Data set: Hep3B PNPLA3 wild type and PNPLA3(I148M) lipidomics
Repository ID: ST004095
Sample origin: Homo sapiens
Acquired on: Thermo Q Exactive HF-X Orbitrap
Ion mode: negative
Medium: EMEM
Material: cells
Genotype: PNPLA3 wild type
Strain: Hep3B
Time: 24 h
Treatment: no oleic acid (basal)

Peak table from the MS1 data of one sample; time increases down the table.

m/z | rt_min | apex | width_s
1634.1380 | 11.09 | 3.1e5 | 7
302.8280 | 11.09 | 1.6e5 | 9
747.6138 | 11.09 | 1.5e5 | 8
756.4793 | 11.12 | 3.3e5 | 10
920.5652 | 11.12 | 3.3e5 | 13
935.5963 | 11.13 | 2.5e5 | 4
1616.0881 | 11.15 | 2.9e5 | 5
248.9730 | 11.15 | 1.2e5 | 5
1446.0527 | 11.16 | 2.6e5 | 8
734.4975 | 11.16 | 2.5e5 | 10
776.1338 | 11.16 | 2.4e5 | 5
776.6998 | 11.16 | 1.3e5 | 7
1643.1121 | 11.18 | 1.8e5 | 9
853.6278 | 11.19 | 2.0e5 | 7
1454.0211 | 11.22 | 3.6e5 | 7
302.8322 | 11.22 | 1.8e5 | 4
1593.0950 | 11.22 | 1.7e5 | 11
731.6214 | 11.22 | 1.5e5 | 8
782.4957 | 11.23 | 2.1e5 | 10
745.4063 | 11.26 | 2.7e5 | 6
1500.0159 | 11.28 | 3.1e5 | 5
899.5662 | 11.29 | 3.0e5 | 10
1526.0359 | 11.31 | 2.8e5 | 6
232.9312 | 11.31 | 2.1e5 | 9
200.6450 | 11.31 | 1.7e5 | 14
1548.0936 | 11.32 | 3.5e5 | 17
221.6383 | 11.32 | 2.6e5 | 5
200.6402 | 11.32 | 1.6e5 | 17
229.9368 | 11.32 | 1.5e5 | 6
221.3937 | 11.33 | 3.1e5 | 4
302.8300 | 11.33 | 2.4e5 | 8
1648.0716 | 11.33 | 2.0e5 | 5
894.2994 | 11.35 | 3.6e5 | 5
1015.5097 | 11.35 | 3.1e5 | 6
221.6439 | 11.35 | 2.6e5 | 4
823.5477 | 11.35 | 2.4e5 | 8
765.1397 | 11.35 | 1.9e5 | 8
758.4006 | 11.36 | 3.5e5 | 9
770.7220 | 11.36 | 3.4e5 | 8
1525.0949 | 11.36 | 3.4e5 | 8
325.1842 | 11.36 | 2.5e5 | 16
878.9076 | 11.36 | 2.4e5 | 5
1669.1270 | 11.36 | 2.1e5 | 9
1506.0740 | 11.36 | 1.8e5 | 10
762.5999 | 11.38 | 3.4e5 | 9
1513.0468 | 11.38 | 2.4e5 | 7
809.2293 | 11.38 | 2.0e5 | 11
795.9746 | 11.38 | 2.0e5 | 12
764.9283 | 11.39 | 2.9e5 | 9
1586.1351 | 11.39 | 2.8e5 | 9
1549.1021 | 11.39 | 2.6e5 | 12
894.4824 | 11.39 | 2.2e5 | 9
816.5111 | 11.41 | 1.3e5 | 10
214.3898 | 11.42 | 2.8e5 | 8
932.5181 | 11.42 | 2.7e5 | 8
467.4469 | 11.44 | 1.3e5 | 10
1588.1416 | 11.44 | 9.7e4 | 9
236.1052 | 11.44 | 7.4e4 | 6
845.5354 | 11.45 | 1.4e5 | 17
397.3687 | 11.45 | 1.0e5 | 17
1536.1111 | 11.45 | 8.2e4 | 5
815.5084 | 11.47 | 2.6e5 | 12
938.5357 | 11.47 | 2.0e5 | 8
339.1999 | 11.47 | 1.3e5 | 21
773.5756 | 11.47 | 9.7e4 | 8
1587.1390 | 11.48 | 2.5e5 | 9
1430.0221 | 11.48 | 1.5e5 | 4
1446.0522 | 11.48 | 1.3e5 | 7
856.5094 | 11.48 | 1.0e5 | 7
850.4838 | 11.48 | 9.8e4 | 9
844.4661 | 11.50 | 1.8e5 | 8
714.1608 | 11.50 | 1.3e5 | 6
1456.0368 | 11.50 | 1.3e5 | 6
895.5509 | 11.50 | 9.2e4 | 5
933.5229 | 11.50 | 8.4e4 | 4
200.8913 | 11.50 | 7.4e4 | 8
1499.0873 | 11.51 | 3.0e5 | 11
1526.0382 | 11.52 | 1.6e5 | 6
425.4002 | 11.52 | 1.5e5 | 67
474.2862 | 11.52 | 8.6e4 | 7
1542.0721 | 11.54 | 1.3e5 | 13
1573.0484 | 11.54 | 9.9e4 | 8
795.6358 | 11.54 | 8.1e4 | 9
720.1080 | 11.54 | 6.4e4 | 8
747.6156 | 11.55 | 2.9e5 | 38
894.4827 | 11.55 | 2.6e5 | 9
1594.1017 | 11.55 | 2.0e5 | 11
900.4976 | 11.55 | 1.9e5 | 10
803.8461 | 11.55 | 1.9e5 | 4
817.2958 | 11.55 | 1.8e5 | 5
481.3324 | 11.55 | 1.7e5 | 22
810.9453 | 11.55 | 1.6e5 | 8
724.5011 | 11.55 | 1.4e5 | 4
249.9779 | 11.55 | 1.3e5 | 58
746.4329 | 11.55 | 1.1e5 | 3
455.4106 | 11.55 | 9.6e4 | 34
818.3139 | 11.55 | 8.4e4 | 3
1590.0708 | 11.55 | 8.2e4 | 12
219.8783 | 11.55 | 7.8e4 | 12
734.6857 | 11.55 | 7.0e4 | 7
299.9190 | 11.57 | 2.5e5 | 9
1622.0616 | 11.57 | 2.2e5 | 7
810.1118 | 11.57 | 1.7e5 | 6
811.6211 | 11.57 | 1.4e5 | 7
202.6323 | 11.57 | 1.2e5 | 9
719.5857 | 11.57 | 1.2e5 | 11
890.5914 | 11.57 | 9.3e4 | 12
232.9315 | 11.57 | 8.6e4 | 9
407.1691 | 11.57 | 8.3e4 | 17
202.8836 | 11.57 | 7.5e4 | 4
1502.0411 | 11.57 | 6.6e4 | 4
735.5818 | 11.58 | 2.0e5 | 16
870.4822 | 11.58 | 1.3e5 | 6
222.8779 | 11.58 | 1.1e5 | 15
1574.0439 | 11.58 | 1.1e5 | 6
876.4982 | 11.58 | 1.0e5 | 7
1576.0548 | 11.58 | 7.7e4 | 8
226.9783 | 11.60 | 1.9e5 | 9
723.4981 | 11.60 | 1.9e5 | 12
1482.0520 | 11.60 | 1.5e5 | 5
715.6103 | 11.60 | 1.2e5 | 14
703.5124 | 11.60 | 9.6e4 | 7
1591.0757 | 11.60 | 9.6e4 | 6
900.5704 | 11.60 | 9.4e4 | 7
216.8793 | 11.60 | 8.8e4 | 15
220.8771 | 11.60 | 8.8e4 | 14
740.9041 | 11.60 | 8.6e4 | 9
740.1567 | 11.60 | 8.4e4 | 7
854.5143 | 11.60 | 7.7e4 | 10
748.6129 | 11.60 | 6.9e4 | 8
294.1794 | 11.60 | 6.8e4 | 6
777.6327 | 11.61 | 2.3e5 | 28
763.6031 | 11.61 | 2.1e5 | 9
742.6320 | 11.61 | 1.4e5 | 13
743.5951 | 11.61 | 1.0e5 | 46
1648.0776 | 11.63 | 1.2e5 | 8
1530.0701 | 11.63 | 1.2e5 | 6
280.9831 | 11.63 | 8.0e4 | 6
826.5154 | 11.63 | 7.2e4 | 8
858.5252 | 11.64 | 3.5e5 | 7
454.4353 | 11.64 | 6.2e4 | 12
1618.0944 | 11.64 | 5.5e4 | 5
904.5334 | 11.66 | 1.2e5 | 18
901.5026 | 11.66 | 8.5e4 | 9
920.4975 | 11.66 | 8.4e4 | 6
1563.1321 | 11.67 | 1.6e5 | 12
705.5270 | 11.67 | 1.1e5 | 11
811.4866 | 11.67 | 7.7e4 | 3
876.5739 | 11.67 | 5.7e4 | 8
1589.1507 | 11.69 | 1.3e5 | 9
865.5214 | 11.69 | 6.9e4 | 3
242.1760 | 11.69 | 4.7e4 | 11
1555.1663 | 11.70 | 1.6e5 | 7
1529.1496 | 11.70 | 1.5e5 | 8
1523.0971 | 11.70 | 8.9e4 | 6
1620.1160 | 11.70 | 7.3e4 | 12
1535.1052 | 11.70 | 7.2e4 | 3
734.5355 | 11.70 | 6.9e4 | 5
1518.1487 | 11.72 | 9.3e4 | 14
702.5882 | 11.72 | 9.2e4 | 3
796.6424 | 11.72 | 7.1e4 | 5
1550.2128 | 11.73 | 2.8e5 | 8
933.5795 | 11.73 | 1.8e5 | 14
795.5918 | 11.73 | 1.2e5 | 12
1590.1542 | 11.73 | 1.1e5 | 8
787.5720 | 11.73 | 9.3e4 | 12
805.2274 | 11.73 | 8.5e4 | 8
313.2385 | 11.73 | 8.1e4 | 39
1611.1438 | 11.73 | 7.8e4 | 5
788.5773 | 11.73 | 7.6e4 | 6
927.5634 | 11.74 | 1.8e5 | 9
798.0223 | 11.74 | 1.6e5 | 11
911.5820 | 11.74 | 1.1e5 | 9
758.5795 | 11.74 | 1.0e5 | 7
736.5830 | 11.74 | 8.9e4 | 40
1571.1089 | 11.74 | 7.0e4 | 8
835.5727 | 11.76 | 7.6e4 | 15
1581.1820 | 11.77 | 3.2e5 | 10
823.5506 | 11.77 | 3.0e5 | 8
1543.1651 | 11.77 | 2.3e5 | 11
804.2096 | 11.77 | 1.2e5 | 16
791.0819 | 11.77 | 1.2e5 | 14
829.0083 | 11.77 | 1.1e5 | 12
1539.1316 | 11.77 | 7.6e4 | 9
899.5666 | 11.79 | 2.7e5 | 7
650.4978 | 11.79 | 1.6e5 | 8
821.6688 | 11.79 | 1.0e5 | 17
1605.1830 | 11.79 | 7.7e4 | 8
297.1621 | 11.79 | 6.2e4 | 22
582.5104 | 11.80 | 2.9e5 | 7
880.5980 | 11.80 | 2.2e5 | 14
1636.1515 | 11.80 | 1.1e5 | 10
860.5538 | 11.80 | 1.1e5 | 9
828.1321 | 11.80 | 1.0e5 | 12
926.5359 | 11.80 | 9.3e4 | 25
207.1442 | 11.80 | 7.3e4 | 10
207.1491 | 11.80 | 7.2e4 | 9
904.6065 | 11.80 | 6.3e4 | 9
1574.1326 | 11.82 | 2.8e5 | 12
958.5337 | 11.82 | 1.4e5 | 14
676.4926 | 11.82 | 1.0e5 | 9
829.0270 | 11.82 | 9.1e4 | 11
790.9777 | 11.82 | 8.4e4 | 10
735.5180 | 11.82 | 8.3e4 | 9
1598.1328 | 11.82 | 8.3e4 | 9
1607.1961 | 11.82 | 7.5e4 | 7
921.5214 | 11.82 | 6.5e4 | 7
920.5641 | 11.83 | 2.5e5 | 11
832.5886 | 11.83 | 1.6e5 | 12
1536.1121 | 11.83 | 1.5e5 | 17
964.5514 | 11.83 | 1.4e5 | 11
1545.1728 | 11.83 | 1.1e5 | 11
1562.1273 | 11.83 | 8.1e4 | 16
797.0798 | 11.83 | 8.1e4 | 14
302.8289 | 11.83 | 7.8e4 | 28
853.6288 | 11.83 | 7.6e4 | 6
807.5523 | 11.83 | 6.9e4 | 20
843.5365 | 11.83 | 6.2e4 | 10
731.5429 | 11.85 | 2.6e5 | 17
1612.1511 | 11.85 | 2.1e5 | 11
214.3841 | 11.85 | 1.9e5 | 26
857.6011 | 11.85 | 1.8e5 | 17
1600.1472 | 11.85 | 9.9e4 | 11
828.1493 | 11.85 | 9.1e4 | 10
223.0279 | 11.85 | 7.8e4 | 11
837.5866 | 11.85 | 7.4e4 | 26
1637.1569 | 11.85 | 6.3e4 | 7
708.5457 | 11.86 | 2.7e5 | 6
702.5858 | 11.86 | 8.1e4 | 27
794.5719 | 11.88 | 2.3e5 | 10
922.5783 | 11.88 | 1.9e5 | 21
1099.2726 | 11.88 | 1.6e5 | 7
1493.1285 | 11.88 | 7.6e4 | 11
426.4034 | 11.88 | 6.0e4 | 12
1548.1031 | 11.89 | 2.6e5 | 10
875.5635 | 11.89 | 2.2e5 | 18
1524.1000 | 11.89 | 1.1e5 | 10
920.5179 | 11.89 | 1.1e5 | 17
1486.0822 | 11.89 | 1.1e5 | 7
870.4821 | 11.89 | 7.3e4 | 10
849.5499 | 11.91 | 3.6e5 | 15
901.5020 | 11.91 | 1.5e5 | 12
215.1285 | 11.91 | 4.9e4 | 12
1506.0520 | 11.92 | 1.6e5 | 6
914.5825 | 11.92 | 1.5e5 | 11
798.5320 | 11.92 | 1.5e5 | 16
937.5827 | 11.92 | 9.6e4 | 3
1572.1032 | 11.92 | 9.1e4 | 9
862.5967 | 11.92 | 8.1e4 | 14
744.5974 | 11.92 | 6.4e4 | 8
1579.0717 | 11.92 | 6.2e4 | 8
764.1474 | 11.93 | 1.5e5 | 9
770.4957 | 11.93 | 1.2e5 | 11
760.5498 | 11.93 | 8.6e4 | 23
1523.0965 | 11.93 | 8.3e4 | 11
482.3358 | 11.93 | 7.5e4 | 17
1017.5224 | 11.93 | 7.3e4 | 3
1554.0538 | 11.93 | 5.4e4 | 9
474.2862 | 11.93 | 4.9e4 | 7
955.5534 | 11.95 | 3.5e5 | 7
1530.0527 | 11.95 | 3.0e5 | 6
1510.0860 | 11.95 | 2.9e5 | 9
894.4815 | 11.95 | 2.3e5 | 9
900.4981 | 11.95 | 2.2e5 | 10
1653.0959 | 11.95 | 2.1e5 | 5
1517.1300 | 11.95 | 1.5e5 | 12
810.5649 | 11.95 | 1.1e5 | 11
879.5134 | 11.95 | 9.6e4 | 7
1552.0338 | 11.95 | 9.3e4 | 6
827.5219 | 11.95 | 7.6e4 | 8
771.7356 | 11.95 | 7.4e4 | 8
759.3937 | 11.95 | 7.2e4 | 8
509.4932 | 11.95 | 5.6e4 | 4
312.1720 | 11.95 | 5.6e4 | 33
764.9171 | 11.96 | 1.7e5 | 9
770.7188 | 11.96 | 1.4e5 | 7
758.4044 | 11.96 | 1.3e5 | 7
848.4847 | 11.96 | 1.3e5 | 8
294.1793 | 11.96 | 8.0e4 | 26
221.1544 | 11.96 | 6.9e4 | 20
1634.1273 | 11.96 | 6.3e4 | 7
1497.0702 | 11.96 | 6.2e4 | 9
311.2228 | 11.96 | 4.7e4 | 7
511.4733 | 11.98 | 6.6e4 | 9
789.5398 | 11.98 | 5.7e4 | 9
836.5822 | 11.99 | 1.3e5 | 16
1513.1015 | 11.99 | 1.1e5 | 10
896.4951 | 11.99 | 1.1e5 | 7
1534.0811 | 11.99 | 7.7e4 | 7
962.4705 | 11.99 | 7.1e4 | 6
397.3684 | 11.99 | 6.4e4 | 14
968.4836 | 11.99 | 6.1e4 | 10
672.4979 | 12.01 | 9.7e4 | 10
220.8771 | 12.01 | 5.2e4 | 6
462.3228 | 12.01 | 4.8e4 | 5
867.5958 | 12.02 | 2.8e5 | 20
214.1346 | 12.02 | 1.5e5 | 67
297.2435 | 12.02 | 5.4e4 | 13
806.5559 | 12.02 | 5.1e4 | 6
848.5445 | 12.04 | 2.0e5 | 11
796.5119 | 12.04 | 1.9e5 | 10
884.5648 | 12.04 | 1.6e5 | 37
280.9829 | 12.04 | 8.8e4 | 16
727.6015 | 12.04 | 4.9e4 | 10
645.4501 | 12.05 | 6.1e4 | 12
227.0922 | 12.05 | 5.1e4 | 25
1563.1240 | 12.05 | 4.4e4 | 8
243.1601 | 12.05 | 3.8e4 | 5
736.5508 | 12.06 | 1.0e5 | 16
774.6390 | 12.06 | 7.5e4 | 5
582.2603 | 12.06 | 6.0e4 | 7
239.0922 | 12.06 | 5.3e4 | 16
784.5140 | 12.06 | 4.1e4 | 23
757.6473 | 12.08 | 3.1e5 | 10
825.6344 | 12.08 | 3.0e5 | 11
236.1051 | 12.08 | 1.0e5 | 9
698.5145 | 12.08 | 9.2e4 | 10
1498.0826 | 12.08 | 7.2e4 | 12
621.5218 | 12.08 | 7.0e4 | 7
886.5548 | 12.08 | 5.8e4 | 14
831.6476 | 12.08 | 5.5e4 | 16
934.5839 | 12.08 | 5.3e4 | 9
904.6089 | 12.08 | 5.3e4 | 6
668.5477 | 12.09 | 3.3e5 | 7
696.4880 | 12.09 | 1.5e5 | 5
846.5285 | 12.09 | 1.2e5 | 9
1275.7932 | 12.09 | 1.2e5 | 6
582.7714 | 12.09 | 1.2e5 | 6
934.6479 | 12.09 | 1.2e5 | 8
495.4784 | 12.09 | 8.2e4 | 41
816.5104 | 12.09 | 6.9e4 | 4
748.6146 | 12.09 | 6.6e4 | 17
626.5371 | 12.09 | 6.2e4 | 4
871.5511 | 12.09 | 6.1e4 | 14
608.5068 | 12.09 | 5.9e4 | 4
888.4986 | 12.11 | 1.5e5 | 6
882.4826 | 12.11 | 1.1e5 | 6
883.4853 | 12.11 | 1.1e5 | 5
1291.0385 | 12.11 | 7.7e4 | 3
956.4864 | 12.11 | 7.4e4 | 4
752.9048 | 12.11 | 7.2e4 | 5
440.4189 | 12.11 | 7.2e4 | 17
582.2403 | 12.11 | 7.1e4 | 4
211.0971 | 12.11 | 5.8e4 | 10
1524.1000 | 12.11 | 5.2e4 | 4
527.3380 | 12.11 | 4.5e4 | 10
482.4663 | 12.11 | 4.0e4 | 20
214.3831 | 12.12 | 1.4e5 | 5
297.1530 | 12.12 | 9.7e4 | 61
578.4346 | 12.12 | 6.8e4 | 4
859.5900 | 12.12 | 6.2e4 | 16
219.8783 | 12.12 | 6.0e4 | 13
499.4355 | 12.12 | 5.7e4 | 19
302.8322 | 12.12 | 5.1e4 | 10
791.5979 | 12.12 | 5.1e4 | 11
737.6784 | 12.14 | 1.1e5 | 10
269.2124 | 12.14 | 4.9e4 | 3
762.5996 | 12.15 | 2.8e5 | 29
1122.7149 | 12.15 | 1.7e5 | 9
570.5106 | 12.15 | 1.5e5 | 6
638.4981 | 12.15 | 8.3e4 | 7
719.5858 | 12.15 | 8.0e4 | 22
788.5903 | 12.15 | 5.9e4 | 8
283.1916 | 12.15 | 5.9e4 | 4
1592.0858 | 12.15 | 4.0e4 | 6
483.4419 | 12.17 | 1.0e5 | 43
805.6647 | 12.17 | 9.1e4 | 9
930.6240 | 12.17 | 8.4e4 | 14
795.5869 | 12.17 | 7.0e4 | 24
908.5644 | 12.17 | 6.3e4 | 16
236.9298 | 12.17 | 4.7e4 | 17
271.2281 | 12.17 | 4.3e4 | 19
875.5662 | 12.18 | 2.4e5 | 10
725.5133 | 12.18 | 6.5e4 | 11
1596.1194 | 12.18 | 4.5e4 | 10
1580.0843 | 12.18 | 4.2e4 | 5
203.1360 | 12.18 | 4.0e4 | 10
864.4990 | 12.18 | 3.7e4 | 13
715.6126 | 12.19 | 7.3e4 | 29
812.1175 | 12.19 | 5.8e4 | 5
304.9140 | 12.19 | 4.9e4 | 19
720.5900 | 12.19 | 4.6e4 | 20
229.1443 | 12.19 | 4.1e4 | 17
212.9105 | 12.19 | 3.8e4 | 14
902.5148 | 12.21 | 2.6e5 | 11
880.5319 | 12.21 | 2.4e5 | 11
896.5002 | 12.21 | 2.0e5 | 10
795.6356 | 12.21 | 1.2e5 | 37
742.6322 | 12.21 | 1.1e5 | 31
1038.4896 | 12.21 | 5.9e4 | 6
948.5128 | 12.21 | 5.2e4 | 9
1626.0945 | 12.21 | 5.1e4 | 5
1558.1056 | 12.21 | 5.0e4 | 11
596.5260 | 12.21 | 4.5e4 | 5
744.5980 | 12.21 | 4.3e4 | 15
269.1313 | 12.21 | 3.8e4 | 10
815.6043 | 12.22 | 2.4e5 | 27
826.6333 | 12.22 | 1.5e5 | 12
970.5012 | 12.22 | 1.2e5 | 11
811.5775 | 12.22 | 1.0e5 | 41
